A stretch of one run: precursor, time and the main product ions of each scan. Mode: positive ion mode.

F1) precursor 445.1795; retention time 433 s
183.898	5
187.146	4
205.190	4
254.990	4
268.308	4
275.115	4
301.142	4
328.053	4
333.246	6
340.145	100
341.052	4
341.150	32
343.194	4
346.254	4
367.929	5
368.155	4
379.196	4
384.212	4
393.048	5
407.204	6
443.217	4
443.330	10

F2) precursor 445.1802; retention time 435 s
163.098	3
171.036	4
189.133	3
189.988	3
249.097	3
254.114	4
261.045	3
323.122	3
324.196	3
333.813	4
340.064	3
340.143	100
341.147	36
342.153	7
345.238	4
357.122	4
390.999	4
393.845	3
409.340	3
428.319	4
443.305	6
443.333	10

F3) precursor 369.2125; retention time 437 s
133.100	20
139.079	23
169.123	23
187.113	22
221.135	21
249.186	20
261.086	19
265.255	20
290.167	23
291.145	24
293.315	23
305.214	20
305.756	21
307.052	19
324.329	20
324.931	20
327.206	20
328.031	28
330.136	22
346.058	20
367.124	20
367.226	100

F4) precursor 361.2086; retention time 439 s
156.039	5
166.106	4
173.095	5
179.106	5
193.132	5
194.128	7
223.132	13
233.152	8
235.131	50
236.134	10
273.182	7
274.192	100
275.162	11
275.194	19
276.162	4
276.199	7
277.163	4
306.180	8
315.195	7
343.224	10
344.226	6
359.214	7

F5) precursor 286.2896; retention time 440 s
133.098	32
143.114	32
156.009	21
163.149	35
178.141	24
189.163	23
207.177	23
219.139	23
239.215	32
240.133	27
256.866	38
258.889	23
268.142	22
268.302	22
270.824	25
284.299	43
284.339	100

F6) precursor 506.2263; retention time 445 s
97.073	40
164.108	45
165.120	49
192.101	66
210.112	50
217.199	49
227.103	47
235.131	42
236.028	41
240.146	49
286.084	41
293.215	100
293.684	43
294.214	57
371.280	42
377.209	42
398.274	47
399.284	53
426.270	66
439.151	77
503.815	42
504.328	53

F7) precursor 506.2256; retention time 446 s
135.087	35
144.092	35
146.106	32
164.110	77
175.152	59
177.115	32
188.015	34
189.070	34
192.100	100
210.121	34
220.203	35
222.133	36
235.131	68
256.270	33
293.114	35
295.193	35
300.183	47
340.218	41
398.261	76
427.270	32
463.228	34
470.392	39

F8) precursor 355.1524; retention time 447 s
91.055	63
133.102	100
135.092	47
135.120	70
137.096	47
141.094	51
145.097	84
161.129	58
165.125	52
183.030	55
188.152	48
189.169	53
195.030	48
196.018	47
211.192	48
226.177	51
245.121	48
260.155	62
263.127	61
275.208	48
286.164	53
328.709	51

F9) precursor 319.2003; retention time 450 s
105.072	16
121.106	20
127.110	15
133.103	25
143.091	17
177.125	27
186.105	16
191.144	17
199.132	24
206.084	15
219.175	100
239.177	28
247.108	16
249.149	19
257.191	34
275.200	70
276.204	22
285.234	16
303.238	33
316.265	48
317.204	26
317.265	45

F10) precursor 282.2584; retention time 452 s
92.057	39
136.124	40
137.131	49
142.126	47
156.154	45
170.153	69
177.165	35
178.169	28
184.174	100
195.181	43
196.145	43
198.193	29
212.204	68
224.007	47
227.977	50
235.210	31
242.242	35
244.210	30
249.080	26
263.179	31
280.222	37

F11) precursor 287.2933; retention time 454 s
46.911	84
49.899	68
111.119	68
145.097	73
151.074	73
159.122	79
183.146	64
189.133	98
189.166	59
207.983	100
220.937	84
221.194	89
254.083	98
268.321	77
271.227	66
271.808	64
278.941	93
285.213	80
285.246	70
285.276	95

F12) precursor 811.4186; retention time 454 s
201.086	27
237.080	25
349.227	40
409.222	27
469.272	62
471.221	34
479.225	25
485.235	27
541.302	43
615.404	26
653.384	55
654.414	45
691.441	28
697.892	29
707.433	72
707.537	28
708.436	27
728.076	29
765.443	57
777.472	100
778.488	25
809.494	27

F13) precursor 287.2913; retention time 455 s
108.087	47
109.103	43
121.113	46
123.101	35
125.025	31
137.137	38
153.057	57
167.092	45
169.032	44
170.131	38
177.128	32
197.196	33
203.146	38
225.118	30
227.180	35
240.988	34
243.209	56
267.162	63
268.161	27
285.118	42
285.173	100
285.336	37

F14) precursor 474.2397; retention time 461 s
121.100	53
131.955	57
145.104	72
155.019	54
171.036	66
175.110	100
197.115	65
200.948	72
215.915	61
227.145	53
303.190	64
317.175	54
361.896	62
377.172	59
385.094	53
394.094	55
427.126	53
454.484	84
464.218	88
471.289	59
472.241	58
472.327	55

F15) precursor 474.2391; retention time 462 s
135.115	78
137.067	62
147.113	64
163.116	87
166.085	65
200.956	67
243.119	75
288.215	61
288.921	65
291.219	71
292.906	77
294.885	62
295.193	99
310.150	80
347.277	100
348.260	67
368.185	62
409.160	71
435.180	64
452.720	80
458.472	80
472.068	65

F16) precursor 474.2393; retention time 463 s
173.099	69
191.107	67
223.212	100
268.961	67
270.985	70
293.214	70
296.210	78
301.025	67
315.271	75
317.144	66
350.992	79
367.919	69
369.183	73
395.309	75
404.110	72
410.170	67
416.271	87
420.852	75
433.977	82
440.265	76
468.137	97
472.332	67

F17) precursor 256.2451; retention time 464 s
115.958	81
137.130	79
158.159	84
161.131	65
170.015	100
177.229	77
188.026	68
193.156	77
211.207	65
217.947	79

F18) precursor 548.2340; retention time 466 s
95.087	35
272.169	43
278.277	47
282.904	39
285.249	40
304.279	41
316.785	37
362.267	40
365.236	36
372.145	46
410.851	52
463.218	43
467.233	36
479.186	40
481.330	37
501.155	37
505.214	37
510.214	35
511.820	53
545.372	100
546.371	52
546.413	38

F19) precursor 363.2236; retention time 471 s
135.078	14
147.034	5
226.950	9
233.156	10
234.161	100
234.196	5
234.901	6
235.127	9
235.160	14
236.160	9
249.148	8
251.165	6
259.203	8
262.189	6
263.164	11
266.153	7
274.156	9
275.163	54
276.169	12
345.243	14
346.244	9
361.236	11

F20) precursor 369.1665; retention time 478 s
159.011	10
182.984	10
185.120	16
207.171	12
220.032	13
223.167	14
232.030	14
239.092	12
251.141	18
262.159	14
263.131	100
264.140	12
279.162	11
281.151	28
281.891	11
295.158	27
297.172	11
297.224	14
327.242	13
337.172	24
359.039	11
367.346	14

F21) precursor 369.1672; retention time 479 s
117.041	22
123.074	17
142.009	23
186.091	21
188.081	18
209.120	18
221.149	20
247.135	17
251.141	18
253.221	17
256.008	16
263.136	100
264.137	19
269.143	18
279.162	16
281.147	56
297.169	19
308.274	18
313.168	29
332.178	17
337.160	19
341.206	18

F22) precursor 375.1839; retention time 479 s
121.071	3
201.010	3
224.125	3
247.138	3
270.271	3
280.849	3
281.156	3
295.077	4
295.183	3
304.213	11
304.717	3
306.132	3
307.166	3
307.225	100
307.876	3
308.229	17
320.188	3
333.137	3
343.189	3
361.180	3
373.193	3
373.236	3

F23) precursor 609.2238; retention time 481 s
304.722	32
307.222	34
323.195	100
422.236	32
477.223	52
485.236	33
497.230	40
503.243	74
504.251	40
513.227	38
515.249	33
517.224	35
518.227	35
521.241	42
521.265	50
531.233	54
549.242	62
550.255	86
551.259	43
559.235	49
560.230	40
591.261	57

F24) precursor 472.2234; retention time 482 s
83.065	82
177.056	83
179.139	67
213.039	67
224.039	73
229.068	82
238.079	68
259.100	70
273.191	70
277.142	82
290.181	77
303.103	67
304.214	73
306.216	100
307.226	80
308.253	72
333.218	87
345.206	73
360.160	80
386.142	77
433.239	77
469.283	75

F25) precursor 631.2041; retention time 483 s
158.963	6
203.049	6
221.114	6
226.948	9
307.225	52
323.182	6
338.970	7
345.239	100
346.243	31
347.248	8
348.297	9
349.215	7
350.276	9
351.249	18
356.922	6
410.867	6
466.235	9
610.294	6
611.440	7
628.407	7
628.462	10
629.417	9

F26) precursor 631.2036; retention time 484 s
170.189	6
226.955	10
246.123	5
256.091	5
279.001	5
279.257	5
285.091	6
304.255	6
307.226	42
308.228	5
345.239	100
346.244	25
347.260	15
349.273	5
351.252	5
362.931	5
373.190	5
412.992	5
467.370	5
517.214	5
567.244	5
582.221	6

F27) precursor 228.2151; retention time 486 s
98.961	31
105.069	36
105.932	71
111.115	29
119.091	29
124.129	55
134.085	28
139.119	32
163.946	34
164.091	35
171.101	29
175.081	29
185.034	32
186.893	31
186.956	100
194.128	38
210.219	29
211.219	32
218.082	32

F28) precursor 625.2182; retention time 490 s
420.244	20
451.214	32
452.221	28
465.229	30
466.235	66
475.263	21
492.214	22
493.260	38
494.264	25
503.247	23
521.256	41
522.252	26
523.233	26
537.246	37
538.257	100
539.258	38
547.229	26
548.243	26
565.242	67
566.243	24
567.259	26
607.249	21

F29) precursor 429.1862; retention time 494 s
103.049	67
127.038	76
194.092	79
206.101	51
210.218	52
217.072	51
226.956	100
230.946	49
232.101	72
241.072	57
241.183	59
264.151	55
288.035	56
311.301	64
330.244	55
334.155	64
341.651	63
349.271	55
362.938	51
369.159	72
371.108	63
423.247	79

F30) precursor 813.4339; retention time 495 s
248.216	16
273.092	17
301.111	16
311.150	16
401.932	19
415.163	20
469.281	31
475.226	17
487.166	17
511.215	24
583.345	22
651.415	56
652.410	33
653.386	100
654.383	51
655.401	17
655.444	16
667.396	46
668.408	16
727.407	17
764.504	17
779.489	26

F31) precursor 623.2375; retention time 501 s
118.122	54
189.092	49
189.174	49
226.951	62
248.150	58
265.184	53
303.176	62
476.235	79
499.206	80
504.236	64
520.229	51
522.219	64
525.942	55
531.251	78
532.239	100
549.246	99
551.260	84
556.803	55
559.235	51
577.245	63
605.275	73
621.571	56

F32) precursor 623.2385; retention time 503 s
288.927	62
452.217	37
461.192	62
473.232	69
475.213	58
476.214	58
485.234	56
486.218	47
503.236	76
504.252	67
515.246	43
516.253	45
518.230	44
523.232	49
531.234	70
533.245	44
535.226	42
550.255	83
551.266	67
559.228	70
560.231	100
605.275	60

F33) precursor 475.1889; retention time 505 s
117.966	7
180.888	6
202.058	6
237.992	6
259.139	9
264.174	7
271.008	6
279.204	6
302.093	8
313.264	6
339.135	100
340.139	29
341.140	15
357.126	6
398.234	7
419.239	12
428.210	24
429.210	14
442.133	6
472.261	6
473.185	6
473.340	6

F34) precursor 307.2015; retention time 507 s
101.876	20
123.024	18
123.119	23
131.085	21
133.108	20
139.145	16
141.905	17
149.963	16
163.986	17
194.856	16
235.930	19
245.223	16
259.133	17
265.000	21
280.303	25
292.321	17
305.158	100
305.207	19

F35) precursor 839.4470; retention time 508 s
181.047	38
226.957	55
301.086	64
369.187	36
373.109	43
385.182	36
411.311	34
497.312	71
553.256	36
569.331	60
570.330	36
583.346	36
669.426	35
670.427	38
681.425	34
735.479	37
736.478	46
737.480	34
793.497	36
805.507	100
806.506	46
837.555	30

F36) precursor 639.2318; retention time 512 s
140.076	28
213.100	30
228.954	28
307.223	100
321.243	70
355.226	39
437.038	31
440.210	30
451.210	55
451.248	29
466.241	36
471.256	31
472.769	31
480.387	36
492.217	37
493.217	31
503.244	77
523.231	31
536.241	32
538.259	55
565.242	58
636.389	30

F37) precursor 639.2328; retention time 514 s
285.242	31
307.223	83
308.229	32
321.237	68
355.297	33
451.217	43
452.215	35
465.235	61
467.244	27
492.216	28
493.259	25
503.264	38
504.253	29
505.216	34
521.260	26
523.239	35
537.244	34
538.258	100
539.257	43
547.239	25
565.244	58
619.490	24

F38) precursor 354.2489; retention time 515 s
129.072	55
131.085	51
156.947	60
237.062	53
263.708	51
271.250	48
288.926	42
311.231	53
313.290	53
331.300	100
332.316	53
351.186	58
352.242	47
352.294	88

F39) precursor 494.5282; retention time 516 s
148.044	49
214.089	51
220.930	61
230.202	57
234.090	43
270.320	51
279.117	69
288.921	100
336.111	69
337.185	48
362.934	70
447.211	52

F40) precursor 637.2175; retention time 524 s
158.966	27
221.132	18
226.951	44
344.143	16
362.929	19
399.327	17
491.245	70
492.280	27
493.239	16
501.238	25
502.239	21
506.216	17
520.220	18
534.234	18
535.224	22
550.258	100
551.267	51
563.219	19
564.233	24
569.341	17
634.871	16
635.458	15

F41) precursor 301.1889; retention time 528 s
59.019	17
104.080	22
109.101	24
130.130	19
153.129	18
162.136	22
189.167	18
209.184	18
234.081	19
235.080	18
235.126	23
239.235	18
240.241	61
251.197	21
253.220	37
257.248	35
258.252	100
259.252	35
273.088	19
276.266	17
281.136	33
281.206	17

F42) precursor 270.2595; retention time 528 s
105.073	46
122.107	46
142.137	45
143.996	39
171.096	39
187.988	38
200.203	45
207.171	100
209.069	42
211.120	41
217.157	41
223.169	40
228.204	56
233.183	49
248.147	48
251.197	49
254.870	52
255.165	43
268.301	52

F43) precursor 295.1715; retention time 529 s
95.086	5
97.102	6
107.088	5
125.130	11
139.116	6
145.066	5
160.132	10
173.161	5
184.038	5
215.091	5
226.949	5
229.155	5
235.056	5
239.236	30
256.757	6
257.247	100
258.150	6
275.082	6
275.253	5
293.129	9
293.207	17
293.242	8

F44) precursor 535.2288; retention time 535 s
247.135	18
363.063	20
405.205	21
419.182	19
433.196	56
434.250	30
435.255	53
436.254	18
447.220	43
448.223	25
459.253	20
462.244	25
491.253	20
500.225	23
506.232	30
507.233	20
507.277	60
508.284	33
509.276	26
533.257	100
533.355	19
533.403	20

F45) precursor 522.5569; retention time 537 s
181.092	69
211.091	59
218.085	72
231.161	79
270.323	100
289.924	64
292.138	90
308.229	57
346.880	71
383.312	64
520.779	79

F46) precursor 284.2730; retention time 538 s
96.099	50
109.033	37
109.101	48
110.106	40
113.138	40
133.104	48
147.117	42
149.136	42
160.990	49
163.169	38
164.122	48
165.169	38
189.163	56
189.989	40
195.181	91
207.172	100
208.178	39
244.888	42
247.236	54
253.214	46
265.253	40
282.246	39

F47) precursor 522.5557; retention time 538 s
123.041	48
193.046	55
270.308	100
303.107	56
312.201	52
439.209	50
440.177	41
453.759	53
459.292	59
481.154	43
483.484	52
491.530	47
520.316	48
520.594	48

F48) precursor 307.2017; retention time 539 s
97.067	14
104.998	14
107.965	14
136.093	16
185.115	13
201.857	16
202.899	14
207.088	20
209.800	21
225.035	15
269.731	14
274.759	16
289.222	13
305.092	13
305.157	100
305.247	34

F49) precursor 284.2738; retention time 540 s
102.089	47
116.106	42
119.082	39
124.130	39
124.872	35
129.131	35
133.103	41
135.117	37
138.144	46
139.107	38
149.138	51
158.157	45
159.114	38
165.163	36
185.153	46
189.164	65
190.169	34
207.173	61
265.256	100
266.261	71
268.300	36
282.285	45

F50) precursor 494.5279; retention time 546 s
158.963	62
159.120	67
225.071	80
226.955	100
235.103	71
242.242	64
242.288	64
243.175	97
288.921	87
292.934	85
310.116	67
323.277	72
331.219	64
358.837	67
361.151	85
367.404	74
378.829	59
379.837	62
381.303	80
418.451	75
437.051	61
492.263	61

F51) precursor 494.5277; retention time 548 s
135.055	39
149.097	37
158.963	41
179.185	42
189.087	42
226.951	75
242.081	50
242.273	35
265.957	42
270.320	42
288.921	100
296.200	38
313.275	35
320.877	36
371.250	53
381.302	65
403.275	45
413.333	35
459.438	36
460.778	49
492.312	41
492.543	64

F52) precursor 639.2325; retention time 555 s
421.237	36
422.246	35
451.211	36
452.216	29
465.232	65
466.235	48
467.234	29
479.373	27
492.214	30
503.245	39
507.274	40
508.282	29
535.268	97
536.273	41
537.249	32
551.261	33
552.272	100
553.274	58
561.257	39
579.256	66
580.265	40
621.276	33

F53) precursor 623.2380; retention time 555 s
226.944	30
239.154	32
301.170	34
309.323	31
422.243	43
474.241	29
475.208	47
486.876	29
500.220	39
503.248	41
504.242	29
529.245	44
535.265	41
545.252	100
546.259	38
549.277	30
555.287	30
564.271	67
573.250	73
574.243	42
577.276	43
605.274	46

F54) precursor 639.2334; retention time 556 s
421.239	34
422.243	23
451.213	28
452.216	23
465.230	43
466.234	34
492.221	24
503.245	35
504.250	21
507.275	30
523.231	19
535.270	59
536.272	18
537.253	20
551.265	34
552.273	100
553.279	35
561.251	25
562.256	19
579.258	45
580.264	17
621.269	22

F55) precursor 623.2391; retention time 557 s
422.239	19
449.222	13
460.228	14
476.222	20
477.231	14
499.214	21
503.238	36
507.242	13
515.236	16
518.235	22
519.276	14
535.273	24
536.268	25
545.256	100
546.264	54
547.260	18
564.269	39
573.253	51
574.257	14
605.268	43
606.284	14
621.433	13

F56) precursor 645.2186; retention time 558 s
286.248	40
371.880	37
414.170	29
424.251	41
430.906	34
458.310	32
466.235	29
511.284	41
530.524	45
542.256	30
552.289	39
554.276	53
557.235	32
574.868	29
606.343	28
627.261	28
641.287	100
641.441	29
642.289	68
642.970	36
643.299	31
643.452	39

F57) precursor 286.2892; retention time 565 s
65.009	16
97.065	14
109.103	13
123.116	21
133.105	15
136.967	13
146.118	15
151.116	18
166.167	15
189.160	49
190.172	32
207.174	38
208.172	17
215.054	18
220.936	19
237.163	15
243.131	16
243.231	33
244.241	16
253.220	14
267.165	20
284.293	100

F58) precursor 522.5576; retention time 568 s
185.893	28
209.075	26
235.130	100
236.254	27
240.238	34
263.098	32
270.318	61
287.131	25
288.921	27
293.172	25
293.206	40
323.219	32
357.856	26
362.934	31
373.190	29
439.322	31
481.101	28
481.177	28
500.933	35
513.379	34
520.584	59
520.920	31

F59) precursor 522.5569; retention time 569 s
107.965	59
171.062	51
184.890	100
220.948	68
226.949	50
270.320	54
272.201	77
300.086	46
317.891	46
327.213	45
381.295	59
388.853	55
453.165	56
454.237	76
456.833	50
461.443	49
469.972	75
474.158	48
481.257	54
486.814	65
505.311	53
520.581	75

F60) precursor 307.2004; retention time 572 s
111.043	11
144.099	13
158.971	11
189.101	13
191.944	11
208.003	12
226.219	13
234.115	10
240.016	13
243.187	12
305.164	100
305.305	15

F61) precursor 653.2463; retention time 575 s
421.239	67
422.241	57
451.218	34
465.226	64
466.238	64
477.271	34
493.226	32
503.241	39
535.271	64
549.282	67
550.299	64
551.260	45
552.272	69
553.273	43
554.281	32
561.239	36
562.258	35
566.290	100
567.300	40
576.267	42
580.254	61
593.280	58

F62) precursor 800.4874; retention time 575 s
195.108	10
227.961	10
250.917	9
252.853	11
254.019	12
286.956	10
318.200	10
335.273	11
350.272	9
370.894	11
381.269	13
385.321	11
424.903	9
459.223	10
523.480	11
535.824	12
580.518	11
624.514	100
625.520	38
667.530	9
735.754	10
791.592	11

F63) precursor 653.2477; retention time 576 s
421.241	24
422.248	50
451.211	42
465.230	50
466.232	27
492.218	27
502.228	21
503.242	68
504.245	21
521.291	22
522.297	36
549.285	100
550.286	31
551.263	25
552.273	21
566.287	96
567.291	50
575.263	44
576.271	25
593.275	42
607.286	30
635.284	52

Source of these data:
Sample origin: Cyanobacteria
Mass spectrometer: maXis
Preparation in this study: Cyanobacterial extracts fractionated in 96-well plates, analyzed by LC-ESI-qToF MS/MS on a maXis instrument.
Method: LC-ESI-qToF MS/MS, maXis
Study: Cyanobacteria
MassIVE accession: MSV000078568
